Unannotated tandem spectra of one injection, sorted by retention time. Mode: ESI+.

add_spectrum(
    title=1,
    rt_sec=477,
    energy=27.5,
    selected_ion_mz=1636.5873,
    mz=np.array([120.643, 126.467, 146.982, 184.074, 211.528, 344.612, 361.018, 465.240, 595.473, 599.511, 600.510, 621.488, 622.495, 690.262, 745.482, 746.485, 804.554, 805.562]),
    intensity=np.array([43, 43, 757, 274, 62, 67, 89, 95, 88, 257, 114, 999, 324, 97, 426, 216, 372, 127])
)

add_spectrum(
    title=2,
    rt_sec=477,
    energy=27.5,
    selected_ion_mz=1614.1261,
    mz=np.array([125.000, 146.982, 184.074, 185.077, 198.089, 208.668, 217.756, 265.228, 364.389, 496.095, 507.312, 559.057, 621.488, 622.494, 745.480, 790.745, 804.553, 1097.720]),
    intensity=np.array([24, 88, 999, 65, 26, 28, 25, 25, 33, 29, 36, 35, 123, 49, 50, 41, 39, 43])
)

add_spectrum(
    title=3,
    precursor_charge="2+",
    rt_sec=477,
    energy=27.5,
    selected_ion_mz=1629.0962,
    mz=np.array([293.312, 353.780, 363.236, 400.765, 599.506, 621.488, 622.493, 745.483, 746.485, 804.560, 805.561, 1083.187, 1083.426, 1906.866, 3160.902]),
    intensity=np.array([115, 111, 115, 110, 281, 975, 420, 576, 246, 999, 403, 139, 145, 173, 171])
)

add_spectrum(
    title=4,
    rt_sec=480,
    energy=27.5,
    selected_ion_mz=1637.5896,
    mz=np.array([128.026, 146.982, 178.102, 179.418, 184.074, 217.393, 249.142, 326.521, 599.504, 601.490, 609.552, 621.487, 622.494, 623.494, 745.485, 746.484, 804.556, 805.562]),
    intensity=np.array([25, 227, 28, 29, 999, 36, 38, 37, 85, 53, 45, 286, 72, 69, 133, 81, 132, 92])
)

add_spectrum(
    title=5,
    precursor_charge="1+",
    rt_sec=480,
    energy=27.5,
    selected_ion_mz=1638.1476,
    mz=np.array([125.000, 146.982, 184.074, 185.077, 621.486, 745.483, 804.552]),
    intensity=np.array([32, 49, 999, 43, 87, 37, 33])
)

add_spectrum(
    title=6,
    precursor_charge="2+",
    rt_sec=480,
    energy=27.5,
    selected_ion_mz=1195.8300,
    mz=np.array([198.089, 465.242, 599.504, 600.508, 621.487, 622.490, 745.479, 746.485, 804.554, 805.558]),
    intensity=np.array([24, 39, 180, 47, 999, 289, 509, 154, 550, 212])
)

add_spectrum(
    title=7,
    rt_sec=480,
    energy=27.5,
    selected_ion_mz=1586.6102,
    mz=np.array([146.982, 184.074, 198.090, 465.239, 599.505, 600.509, 621.487, 622.490, 745.481, 746.484, 804.554, 805.559]),
    intensity=np.array([412, 22, 55, 53, 201, 26, 999, 122, 411, 56, 329, 54])
)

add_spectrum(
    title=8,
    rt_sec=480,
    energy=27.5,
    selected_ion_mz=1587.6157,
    mz=np.array([146.982, 147.985, 184.074, 198.090, 465.239, 502.330, 599.506, 600.509, 621.487, 622.490, 623.494, 745.480, 746.483, 747.483, 804.555, 805.556, 806.564]),
    intensity=np.array([612, 21, 296, 87, 61, 31, 194, 145, 999, 754, 58, 340, 288, 30, 305, 260, 42])
)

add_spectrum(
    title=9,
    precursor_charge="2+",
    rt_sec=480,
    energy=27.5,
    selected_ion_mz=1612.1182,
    mz=np.array([599.507, 621.486, 622.490, 623.500, 645.485, 646.492, 647.495, 745.482, 746.487, 769.484, 770.479, 771.491, 804.553, 805.556, 806.559, 828.561, 829.556, 830.568]),
    intensity=np.array([173, 999, 748, 229, 533, 596, 308, 518, 440, 317, 461, 164, 768, 560, 255, 189, 375, 215])
)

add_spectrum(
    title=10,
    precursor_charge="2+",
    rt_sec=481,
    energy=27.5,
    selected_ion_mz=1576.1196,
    mz=np.array([238.229, 314.405, 496.459, 502.333, 503.336, 599.505, 621.489, 622.492, 745.482, 746.486, 782.574, 783.578, 804.554, 805.551, 1044.723, 1163.487, 2728.526]),
    intensity=np.array([85, 95, 109, 879, 298, 172, 999, 428, 701, 349, 356, 158, 886, 664, 163, 139, 136])
)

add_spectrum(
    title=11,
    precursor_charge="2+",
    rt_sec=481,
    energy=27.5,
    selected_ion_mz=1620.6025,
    mz=np.array([320.942, 599.505, 621.487, 622.490, 745.481, 746.486, 804.554, 805.562]),
    intensity=np.array([69, 178, 922, 248, 597, 156, 999, 205])
)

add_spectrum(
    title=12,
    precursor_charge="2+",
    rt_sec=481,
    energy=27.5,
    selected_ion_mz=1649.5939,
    mz=np.array([249.250, 445.688, 511.588, 599.504, 621.488, 622.493, 623.500, 745.482, 746.486, 747.494, 804.553, 805.559, 806.560, 1484.806]),
    intensity=np.array([53, 64, 74, 155, 999, 331, 159, 590, 258, 74, 863, 214, 82, 83])
)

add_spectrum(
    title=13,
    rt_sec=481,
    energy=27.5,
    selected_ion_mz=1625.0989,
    mz=np.array([146.982, 184.074, 261.052, 279.747, 326.163, 600.509, 621.486, 622.489, 623.491, 696.513, 745.483, 746.484, 804.554, 805.563, 1221.854, 1358.547, 1521.554, 1539.446]),
    intensity=np.array([530, 999, 75, 70, 68, 120, 833, 621, 96, 105, 363, 271, 334, 240, 107, 107, 115, 107])
)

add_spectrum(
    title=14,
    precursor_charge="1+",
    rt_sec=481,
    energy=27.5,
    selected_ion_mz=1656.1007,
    mz=np.array([130.123, 146.982, 171.527, 184.074, 191.973, 200.835, 203.596, 437.867, 480.991, 621.481, 622.494, 745.479, 746.486, 786.902, 804.552, 805.555, 806.566, 842.398]),
    intensity=np.array([109, 770, 136, 272, 162, 144, 148, 179, 167, 999, 879, 390, 493, 214, 394, 281, 227, 204])
)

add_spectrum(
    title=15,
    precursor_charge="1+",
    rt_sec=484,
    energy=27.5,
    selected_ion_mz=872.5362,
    mz=np.array([67.055, 69.054, 71.073, 86.097, 91.949, 91.956, 95.086, 146.982, 263.238, 465.237, 599.506, 621.487, 745.480, 804.554]),
    intensity=np.array([23, 49, 24, 355, 77, 39, 25, 954, 22, 47, 218, 999, 327, 200])
)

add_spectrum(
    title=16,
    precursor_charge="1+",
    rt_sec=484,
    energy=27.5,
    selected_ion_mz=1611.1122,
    mz=np.array([118.334, 146.982, 168.484, 326.883, 465.240, 485.533, 599.505, 600.516, 621.487, 622.494, 645.486, 646.493, 745.482, 746.482, 769.482, 770.490, 804.553, 805.558]),
    intensity=np.array([68, 869, 72, 104, 131, 101, 209, 121, 999, 455, 823, 634, 412, 244, 205, 179, 287, 286])
)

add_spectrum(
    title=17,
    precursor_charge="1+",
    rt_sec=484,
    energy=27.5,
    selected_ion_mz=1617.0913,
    mz=np.array([125.000, 146.982, 184.074, 502.334, 621.489, 745.484, 782.576, 1259.714]),
    intensity=np.array([36, 26, 999, 23, 44, 24, 40, 24])
)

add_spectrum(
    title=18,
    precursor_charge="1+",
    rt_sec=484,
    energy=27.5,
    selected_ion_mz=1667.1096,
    mz=np.array([125.000, 146.982, 147.454, 184.074, 342.979, 368.223, 621.489, 804.553, 806.953]),
    intensity=np.array([35, 45, 22, 999, 24, 22, 60, 42, 47])
)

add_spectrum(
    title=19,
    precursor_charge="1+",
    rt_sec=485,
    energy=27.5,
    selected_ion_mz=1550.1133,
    mz=np.array([109.778, 125.341, 151.204, 173.450, 184.074, 198.162, 355.761, 1046.149]),
    intensity=np.array([29, 36, 36, 39, 999, 39, 48, 62])
)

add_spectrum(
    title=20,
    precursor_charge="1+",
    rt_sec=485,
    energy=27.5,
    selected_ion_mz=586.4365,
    mz=np.array([53.995, 58.931, 61.086, 69.043, 91.949, 91.955, 113.091, 126.122, 171.946, 267.861, 362.191, 405.269, 418.253, 474.314, 530.377, 586.435]),
    intensity=np.array([23, 21, 26, 24, 147, 57, 25, 22, 27, 24, 31, 39, 213, 999, 301, 40])
)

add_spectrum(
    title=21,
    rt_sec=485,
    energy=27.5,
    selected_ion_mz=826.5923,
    mz=np.array([86.097, 91.951, 91.961, 184.074, 584.811, 773.222]),
    intensity=np.array([81, 120, 28, 999, 38, 29])
)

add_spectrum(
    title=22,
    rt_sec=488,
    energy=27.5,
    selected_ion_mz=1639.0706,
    mz=np.array([125.000, 141.696, 146.982, 160.266, 172.590, 184.074, 223.984, 228.860, 280.283, 350.585, 599.505, 621.491, 672.518, 745.483, 804.559]),
    intensity=np.array([34, 31, 200, 32, 36, 999, 41, 44, 39, 42, 75, 373, 51, 171, 79])
)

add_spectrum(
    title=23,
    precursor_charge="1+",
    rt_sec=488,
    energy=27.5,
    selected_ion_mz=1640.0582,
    mz=np.array([125.000, 146.982, 171.314, 184.074, 185.078, 372.604, 387.648, 476.759, 599.507, 621.490, 622.494, 745.485, 746.478, 804.563, 805.558, 832.881, 1067.908, 1224.525]),
    intensity=np.array([72, 299, 66, 999, 97, 73, 72, 85, 106, 346, 254, 196, 134, 121, 143, 93, 99, 109])
)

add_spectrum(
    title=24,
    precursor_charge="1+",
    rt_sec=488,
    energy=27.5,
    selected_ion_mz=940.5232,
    mz=np.array([86.097, 91.953, 121.003, 146.982, 273.733, 309.277, 599.504, 610.023, 621.487, 745.476, 804.551, 890.392]),
    intensity=np.array([355, 229, 102, 999, 111, 156, 188, 127, 867, 394, 222, 140])
)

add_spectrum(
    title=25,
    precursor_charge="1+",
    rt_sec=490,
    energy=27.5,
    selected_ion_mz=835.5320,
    mz=np.array([86.097, 91.949, 146.982, 184.074, 185.078, 186.078, 575.507, 584.480]),
    intensity=np.array([56, 55, 26, 999, 319, 200, 30, 29])
)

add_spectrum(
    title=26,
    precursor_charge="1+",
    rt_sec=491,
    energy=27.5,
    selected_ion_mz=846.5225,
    mz=np.array([86.097, 91.949, 113.123, 146.982, 184.074, 200.153, 274.236, 525.003, 570.786, 573.488, 595.471, 663.494, 670.024, 719.462, 778.532]),
    intensity=np.array([279, 164, 58, 784, 201, 57, 50, 58, 67, 194, 999, 73, 55, 287, 173])
)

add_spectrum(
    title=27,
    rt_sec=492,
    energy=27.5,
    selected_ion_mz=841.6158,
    mz=np.array([91.953, 163.979, 171.868, 180.134, 184.074, 224.913, 269.130]),
    intensity=np.array([685, 245, 259, 264, 999, 234, 236])
)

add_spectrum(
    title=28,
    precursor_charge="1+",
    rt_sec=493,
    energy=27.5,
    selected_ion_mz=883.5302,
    mz=np.array([67.055, 81.070, 86.097, 91.952, 95.086, 184.074, 185.078, 203.053, 265.009, 283.020, 324.046, 601.521, 623.505]),
    intensity=np.array([21, 44, 20, 66, 44, 313, 49, 21, 31, 999, 22, 129, 37])
)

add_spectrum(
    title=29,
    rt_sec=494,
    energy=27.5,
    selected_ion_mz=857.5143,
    mz=np.array([86.097, 184.074, 185.078, 283.019]),
    intensity=np.array([50, 999, 105, 55])
)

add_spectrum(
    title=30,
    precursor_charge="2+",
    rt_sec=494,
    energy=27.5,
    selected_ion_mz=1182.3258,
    mz=np.array([164.440, 265.601, 595.472, 596.482, 599.512, 621.489, 622.489, 719.467, 745.480, 778.542, 804.556, 805.546, 929.931, 1460.081]),
    intensity=np.array([151, 188, 969, 364, 313, 999, 270, 621, 686, 417, 796, 233, 296, 371])
)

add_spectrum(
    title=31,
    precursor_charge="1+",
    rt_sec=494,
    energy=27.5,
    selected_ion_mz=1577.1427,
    mz=np.array([184.074, 185.079, 277.813, 328.331, 361.852, 387.772, 521.495, 621.492, 1212.041]),
    intensity=np.array([999, 88, 85, 104, 107, 106, 101, 174, 136])
)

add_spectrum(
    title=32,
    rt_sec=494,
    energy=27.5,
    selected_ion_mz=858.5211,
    mz=np.array([86.097, 91.954, 184.074, 185.078, 186.079, 283.022, 425.261, 740.035]),
    intensity=np.array([56, 53, 999, 153, 39, 76, 20, 22])
)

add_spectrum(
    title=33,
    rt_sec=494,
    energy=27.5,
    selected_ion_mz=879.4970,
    mz=np.array([79.963, 81.983, 86.097, 91.952, 137.131, 146.982, 241.103, 286.991, 305.982, 696.504]),
    intensity=np.array([140, 125, 301, 999, 164, 721, 174, 749, 183, 980])
)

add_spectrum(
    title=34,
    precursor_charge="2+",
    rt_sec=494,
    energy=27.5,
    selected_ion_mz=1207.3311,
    mz=np.array([214.414, 244.663, 273.578, 339.688, 377.512, 595.472, 599.504, 621.489, 804.556, 1053.244, 1122.996, 1593.171, 1706.996]),
    intensity=np.array([406, 420, 461, 532, 583, 892, 626, 999, 699, 593, 597, 735, 731])
)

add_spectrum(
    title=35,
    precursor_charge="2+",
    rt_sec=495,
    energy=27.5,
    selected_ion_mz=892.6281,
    mz=np.array([133.087, 146.982, 184.073, 200.611, 208.666, 235.225, 240.839, 242.720, 263.698, 309.280, 580.392, 1315.433]),
    intensity=np.array([122, 112, 124, 94, 101, 108, 113, 113, 119, 999, 144, 164])
)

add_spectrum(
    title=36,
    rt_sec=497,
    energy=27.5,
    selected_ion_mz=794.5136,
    mz=np.array([86.097, 184.074]),
    intensity=np.array([52, 999])
)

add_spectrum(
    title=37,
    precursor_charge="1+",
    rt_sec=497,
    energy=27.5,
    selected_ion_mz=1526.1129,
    mz=np.array([184.074, 211.803, 238.331, 389.603]),
    intensity=np.array([999, 36, 36, 35])
)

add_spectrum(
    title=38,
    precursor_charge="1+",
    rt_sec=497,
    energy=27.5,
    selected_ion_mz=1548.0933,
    mz=np.array([115.973, 146.982, 161.959, 178.824, 184.074, 184.433, 192.749, 239.927, 294.587, 561.492, 583.475, 595.471, 621.487, 707.467, 745.483, 766.538, 804.560, 1003.913]),
    intensity=np.array([158, 999, 199, 189, 784, 184, 205, 197, 272, 336, 743, 345, 923, 313, 374, 461, 506, 351])
)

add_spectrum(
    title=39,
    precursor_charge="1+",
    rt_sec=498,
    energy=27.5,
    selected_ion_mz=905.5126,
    mz=np.array([91.953, 121.155, 128.900, 162.204, 221.998, 286.991, 375.287, 461.199, 543.325, 555.408, 576.249, 882.696, 905.515]),
    intensity=np.array([240, 61, 56, 62, 56, 999, 79, 83, 65, 61, 63, 76, 277])
)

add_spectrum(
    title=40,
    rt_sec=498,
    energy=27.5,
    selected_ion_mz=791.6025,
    mz=np.array([75.054, 86.097, 91.951, 146.982, 184.074, 299.707, 376.027, 608.469]),
    intensity=np.array([25, 56, 235, 53, 999, 34, 30, 84])
)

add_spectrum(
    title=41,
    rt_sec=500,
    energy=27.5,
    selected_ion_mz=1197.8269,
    mz=np.array([91.953, 146.983, 219.175, 220.179, 563.228, 564.231, 565.237, 566.233, 619.287, 620.296, 621.297, 622.303, 676.356, 677.355, 678.362, 732.419, 733.419, 734.429]),
    intensity=np.array([460, 325, 691, 381, 276, 939, 999, 238, 251, 441, 516, 329, 466, 356, 188, 323, 602, 331])
)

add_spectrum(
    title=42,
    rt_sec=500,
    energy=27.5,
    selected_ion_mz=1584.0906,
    mz=np.array([146.982, 184.074, 316.883, 382.592, 497.398, 532.673, 556.486, 573.494, 583.933, 595.472, 623.510, 645.485, 647.498, 690.076, 719.465, 769.480, 778.538, 828.563]),
    intensity=np.array([563, 119, 84, 78, 85, 82, 89, 150, 98, 800, 108, 999, 93, 98, 363, 527, 277, 204])
)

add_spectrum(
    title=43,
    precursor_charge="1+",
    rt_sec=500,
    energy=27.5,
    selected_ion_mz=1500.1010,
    mz=np.array([160.297, 184.074, 258.082, 271.283, 866.266, 1192.745]),
    intensity=np.array([43, 999, 48, 59, 60, 92])
)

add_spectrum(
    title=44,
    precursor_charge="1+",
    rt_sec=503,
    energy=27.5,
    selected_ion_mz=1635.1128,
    mz=np.array([146.982, 198.090, 441.242, 513.241, 623.506, 624.510, 645.488, 646.491, 769.481, 770.485, 828.555, 829.557]),
    intensity=np.array([215, 39, 22, 32, 112, 66, 999, 556, 334, 199, 143, 101])
)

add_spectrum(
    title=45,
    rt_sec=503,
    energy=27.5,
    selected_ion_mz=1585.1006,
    mz=np.array([146.982, 184.074, 198.090, 542.492, 543.498, 544.500, 595.475, 596.476, 645.488, 646.491, 647.499, 666.486, 667.491, 719.473, 769.480, 770.484, 828.565, 829.559]),
    intensity=np.array([467, 246, 102, 420, 196, 98, 376, 294, 999, 800, 242, 390, 172, 138, 383, 265, 229, 170])
)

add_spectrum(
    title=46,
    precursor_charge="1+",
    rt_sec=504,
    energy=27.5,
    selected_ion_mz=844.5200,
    mz=np.array([86.097, 91.949, 91.955, 134.934, 162.956, 184.074, 240.269, 264.270, 357.107, 433.696, 467.441, 589.355, 689.837, 785.455]),
    intensity=np.array([554, 167, 154, 76, 999, 359, 79, 252, 82, 91, 93, 84, 85, 165])
)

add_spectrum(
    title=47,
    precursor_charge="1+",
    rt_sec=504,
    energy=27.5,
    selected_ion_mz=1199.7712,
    mz=np.array([91.950, 159.122, 844.283, 845.018, 1199.764]),
    intensity=np.array([999, 173, 205, 195, 347])
)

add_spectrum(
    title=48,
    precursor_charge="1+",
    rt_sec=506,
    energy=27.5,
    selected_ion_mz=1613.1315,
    mz=np.array([125.000, 184.074, 185.077, 806.572, 807.575]),
    intensity=np.array([30, 999, 52, 22, 20])
)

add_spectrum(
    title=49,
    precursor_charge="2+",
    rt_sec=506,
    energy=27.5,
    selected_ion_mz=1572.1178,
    mz=np.array([542.492, 543.497, 550.336, 583.476, 621.494, 623.505, 645.488, 646.488, 666.485, 667.493, 725.560, 726.564, 766.546, 769.478, 770.492, 806.575, 828.554, 829.555]),
    intensity=np.array([478, 89, 140, 124, 116, 82, 999, 332, 646, 173, 381, 136, 263, 661, 205, 177, 590, 282])
)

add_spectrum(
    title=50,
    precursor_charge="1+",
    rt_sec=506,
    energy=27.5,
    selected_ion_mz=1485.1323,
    mz=np.array([125.000, 184.074]),
    intensity=np.array([36, 999])
)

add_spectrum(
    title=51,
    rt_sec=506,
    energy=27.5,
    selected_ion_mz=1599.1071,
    mz=np.array([146.982, 184.074, 210.498, 342.719, 542.492, 609.491, 645.487, 646.493, 666.483, 697.209, 725.559, 733.485, 769.483, 770.474, 793.557, 828.559, 941.358, 1401.834]),
    intensity=np.array([337, 545, 67, 72, 775, 195, 999, 280, 663, 114, 294, 194, 469, 94, 104, 239, 112, 107])
)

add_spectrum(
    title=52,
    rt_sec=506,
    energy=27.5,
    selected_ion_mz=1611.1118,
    mz=np.array([125.000, 146.982, 184.074, 198.090, 599.509, 621.490, 622.490, 645.487, 646.489, 647.500, 666.489, 745.487, 769.478, 770.484, 804.563, 806.575, 828.556, 829.570]),
    intensity=np.array([42, 132, 999, 42, 26, 113, 76, 188, 134, 30, 26, 27, 58, 48, 25, 28, 52, 39])
)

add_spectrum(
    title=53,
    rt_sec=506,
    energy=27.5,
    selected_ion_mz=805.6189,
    mz=np.array([86.097, 91.952, 184.074]),
    intensity=np.array([55, 40, 999])
)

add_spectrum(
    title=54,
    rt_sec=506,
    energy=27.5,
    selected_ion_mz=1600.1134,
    mz=np.array([146.982, 184.074, 542.496, 543.497, 630.167, 645.488, 646.487, 666.494, 667.492, 725.563, 726.562, 769.482, 770.482, 776.540, 828.554, 829.558, 968.698, 1302.467]),
    intensity=np.array([290, 999, 628, 221, 105, 704, 480, 552, 270, 313, 220, 293, 206, 111, 152, 234, 103, 145])
)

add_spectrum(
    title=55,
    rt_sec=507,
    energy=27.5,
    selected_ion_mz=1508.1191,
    mz=np.array([104.108, 109.321, 125.000, 146.983, 163.071, 184.074, 191.993, 334.936, 519.469, 542.494, 543.495, 573.324, 621.491, 622.488, 666.479, 667.486, 725.559, 726.555]),
    intensity=np.array([30, 32, 33, 103, 30, 999, 30, 31, 34, 231, 129, 31, 47, 48, 142, 127, 66, 36])
)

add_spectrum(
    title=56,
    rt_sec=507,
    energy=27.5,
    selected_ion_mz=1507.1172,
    mz=np.array([146.983, 156.436, 184.074, 216.677, 297.497, 418.204, 502.426, 515.177, 542.493, 543.497, 621.486, 645.483, 660.858, 666.487, 667.481, 725.557, 799.247, 804.542]),
    intensity=np.array([274, 77, 193, 79, 79, 86, 95, 90, 999, 170, 355, 102, 85, 761, 127, 348, 91, 131])
)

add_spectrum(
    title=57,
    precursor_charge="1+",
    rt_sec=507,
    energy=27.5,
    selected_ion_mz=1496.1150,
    mz=np.array([146.982, 184.074, 542.494, 543.496, 666.482, 667.487, 725.552, 1105.604, 1115.104]),
    intensity=np.array([266, 802, 999, 228, 895, 316, 388, 148, 180])
)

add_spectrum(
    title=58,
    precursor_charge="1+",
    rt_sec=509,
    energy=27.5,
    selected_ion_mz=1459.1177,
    mz=np.array([136.107, 184.074, 452.111, 461.839, 490.894, 490.998, 605.515, 756.553, 768.069]),
    intensity=np.array([23, 999, 26, 25, 24, 26, 29, 34, 28])
)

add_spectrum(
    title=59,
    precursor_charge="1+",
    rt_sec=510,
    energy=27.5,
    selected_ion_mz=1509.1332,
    mz=np.array([125.000, 184.074]),
    intensity=np.array([31, 999])
)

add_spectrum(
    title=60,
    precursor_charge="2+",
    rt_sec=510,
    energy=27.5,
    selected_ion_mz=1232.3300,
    mz=np.array([198.089, 331.479, 513.237, 623.505, 624.512, 645.488, 646.489, 647.502, 671.514, 769.481, 770.485, 771.494, 779.252, 828.554, 829.558, 830.562]),
    intensity=np.array([35, 28, 43, 77, 36, 999, 579, 132, 43, 447, 235, 47, 36, 292, 252, 54])
)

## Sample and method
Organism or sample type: Mus musculus
Acquired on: Thermo Q Exactive Orbitrap
Medium: high-fat diet
Material: blood plasma
Treatment: vehicle
This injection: sample source: Plasma; diet: HFD; chromatography: Reversed phase; Thermo Acclaim C30 (150 x 2.1mm,3um)
Dataset: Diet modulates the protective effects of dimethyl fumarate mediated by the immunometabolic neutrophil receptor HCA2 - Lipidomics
